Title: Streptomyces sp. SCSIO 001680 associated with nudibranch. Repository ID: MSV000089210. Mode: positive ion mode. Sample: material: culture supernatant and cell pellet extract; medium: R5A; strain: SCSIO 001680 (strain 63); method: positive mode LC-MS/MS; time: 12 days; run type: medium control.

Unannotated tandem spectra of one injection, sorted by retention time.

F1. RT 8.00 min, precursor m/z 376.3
# BIG PEAKS (above 30% of base peak)
376.3
# MID-SIZE PEAKS (10-30%)
302.2; 292.2; 275.2; 209.2
# SMALL PEAKS (below 10%)
218.2; 125.1

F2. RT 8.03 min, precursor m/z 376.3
# BIG PEAKS (above 30% of base peak)
376.3
# MID-SIZE PEAKS (10-30%)
302.2; 292.2; 209.2
# SMALL PEAKS (below 10%)
275.2; 218.2; 126.1

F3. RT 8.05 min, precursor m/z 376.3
# BIG PEAKS (above 30% of base peak)
376.3
# MID-SIZE PEAKS (10-30%)
302.2; 292.2; 209.2
# SMALL PEAKS (below 10%)
275.2; 218.2; 191.2; 125.1; 108.1

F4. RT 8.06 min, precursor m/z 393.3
# BIG PEAKS (above 30% of base peak)
376.3
# MID-SIZE PEAKS (10-30%)
302.2; 292.2; 209.2

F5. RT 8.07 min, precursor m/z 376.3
# BIG PEAKS (above 30% of base peak)
376.3
# MID-SIZE PEAKS (10-30%)
302.2; 292.2; 209.2
# SMALL PEAKS (below 10%)
275.2; 218.2; 126.1

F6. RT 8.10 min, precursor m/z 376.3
# BIG PEAKS (above 30% of base peak)
376.3
# MID-SIZE PEAKS (10-30%)
302.2; 292.2; 275.2; 209.2
# SMALL PEAKS (below 10%)
218.2; 125.1

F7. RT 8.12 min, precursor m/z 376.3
# BIG PEAKS (above 30% of base peak)
376.3
# MID-SIZE PEAKS (10-30%)
302.2; 292.2; 209.2
# SMALL PEAKS (below 10%)
275.2; 218.2; 191.2; 125.1

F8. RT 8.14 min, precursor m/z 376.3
# BIG PEAKS (above 30% of base peak)
376.3
# MID-SIZE PEAKS (10-30%)
302.2; 292.2; 209.2
# SMALL PEAKS (below 10%)
275.2; 218.2; 125.1

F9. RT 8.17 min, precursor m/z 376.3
# BIG PEAKS (above 30% of base peak)
376.3
# MID-SIZE PEAKS (10-30%)
302.2; 292.2; 275.2; 209.2
# SMALL PEAKS (below 10%)
218.2; 125.1

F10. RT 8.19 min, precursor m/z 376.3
# BIG PEAKS (above 30% of base peak)
376.3
# MID-SIZE PEAKS (10-30%)
302.2; 292.2; 209.2
# SMALL PEAKS (below 10%)
275.2; 218.2; 126.1

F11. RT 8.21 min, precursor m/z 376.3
# BIG PEAKS (above 30% of base peak)
376.3
# MID-SIZE PEAKS (10-30%)
302.2; 292.2; 209.2
# SMALL PEAKS (below 10%)
358.3; 275.2; 218.2; 191.2; 125.1

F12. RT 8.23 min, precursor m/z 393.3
# BIG PEAKS (above 30% of base peak)
376.3
# MID-SIZE PEAKS (10-30%)
302.2; 292.2
# SMALL PEAKS (below 10%)
209.2

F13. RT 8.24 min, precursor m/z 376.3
# BIG PEAKS (above 30% of base peak)
376.3
# MID-SIZE PEAKS (10-30%)
302.2; 292.2; 209.2
# SMALL PEAKS (below 10%)
376.5; 275.2; 218.2; 210.2; 191.2; 125.1

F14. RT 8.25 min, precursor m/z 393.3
# BIG PEAKS (above 30% of base peak)
376.3
# MID-SIZE PEAKS (10-30%)
302.2; 292.2
# SMALL PEAKS (below 10%)
209.2

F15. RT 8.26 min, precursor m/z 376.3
# BIG PEAKS (above 30% of base peak)
376.3
# MID-SIZE PEAKS (10-30%)
302.2; 292.2; 275.2; 209.2
# SMALL PEAKS (below 10%)
303.2; 293.2; 218.2; 210.2; 125.1

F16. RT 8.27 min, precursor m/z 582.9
# BIG PEAKS (above 30% of base peak)
582.9; 404.2; 395.2
# SMALL PEAKS (below 10%)
210.1

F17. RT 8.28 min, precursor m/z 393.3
# BIG PEAKS (above 30% of base peak)
376.3
# MID-SIZE PEAKS (10-30%)
302.2; 292.2
# SMALL PEAKS (below 10%)
218.2; 209.2

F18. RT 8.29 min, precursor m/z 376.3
# BIG PEAKS (above 30% of base peak)
376.3
# MID-SIZE PEAKS (10-30%)
302.2; 292.2; 209.2
# SMALL PEAKS (below 10%)
376.5; 275.2; 218.2; 210.2; 191.2; 125.1

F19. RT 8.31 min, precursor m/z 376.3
# BIG PEAKS (above 30% of base peak)
376.3
# MID-SIZE PEAKS (10-30%)
302.2; 292.2; 209.2
# SMALL PEAKS (below 10%)
275.2; 218.2; 125.1

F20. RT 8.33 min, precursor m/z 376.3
# BIG PEAKS (above 30% of base peak)
376.3
# MID-SIZE PEAKS (10-30%)
302.2; 292.2; 209.2
# SMALL PEAKS (below 10%)
275.2; 218.2; 125.1

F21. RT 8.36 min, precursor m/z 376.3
# BIG PEAKS (above 30% of base peak)
376.3
# MID-SIZE PEAKS (10-30%)
302.2; 292.2; 275.2; 209.2
# SMALL PEAKS (below 10%)
218.2; 125.1

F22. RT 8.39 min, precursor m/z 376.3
# BIG PEAKS (above 30% of base peak)
376.3
# MID-SIZE PEAKS (10-30%)
302.2; 292.2; 209.2
# SMALL PEAKS (below 10%)
125.1

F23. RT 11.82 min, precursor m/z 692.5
# BIG PEAKS (above 30% of base peak)
692.5; 551.5; 95.2
# MID-SIZE PEAKS (10-30%)
268.3; 123.2; 109.2; 81.2
# SMALL PEAKS (below 10%)
137.2; 67.2

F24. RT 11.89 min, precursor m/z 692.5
# BIG PEAKS (above 30% of base peak)
692.5; 551.5; 95.2
# MID-SIZE PEAKS (10-30%)
268.3; 123.2; 109.2; 83.2
# SMALL PEAKS (below 10%)
299.3; 137.2

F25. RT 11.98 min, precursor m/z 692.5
# BIG PEAKS (above 30% of base peak)
692.5; 551.5
# MID-SIZE PEAKS (10-30%)
123.2; 109.2; 95.2; 81.2
# SMALL PEAKS (below 10%)
268.3; 137.2

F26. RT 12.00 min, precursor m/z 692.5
# BIG PEAKS (above 30% of base peak)
551.5
# MID-SIZE PEAKS (10-30%)
692.5; 123.2; 109.2; 95.2; 81.2
# SMALL PEAKS (below 10%)
299.3; 282.3; 268.3

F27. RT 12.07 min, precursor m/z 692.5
# BIG PEAKS (above 30% of base peak)
692.5; 551.5
# MID-SIZE PEAKS (10-30%)
123.2; 109.2; 95.2; 81.2
# SMALL PEAKS (below 10%)
299.3; 268.3; 137.2

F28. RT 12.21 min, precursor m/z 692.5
# BIG PEAKS (above 30% of base peak)
692.5; 551.5
# MID-SIZE PEAKS (10-30%)
123.2; 109.2; 95.2; 81.2
# SMALL PEAKS (below 10%)
299.3; 268.3; 137.2

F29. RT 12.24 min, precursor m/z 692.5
# BIG PEAKS (above 30% of base peak)
692.5; 551.5
# MID-SIZE PEAKS (10-30%)
109.2; 95.2; 81.2
# SMALL PEAKS (below 10%)
299.3; 268.3; 137.2; 123.2

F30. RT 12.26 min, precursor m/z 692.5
# BIG PEAKS (above 30% of base peak)
692.5; 551.5
# MID-SIZE PEAKS (10-30%)
123.2; 109.2; 95.2; 81.2
# SMALL PEAKS (below 10%)
299.3; 268.3; 137.2
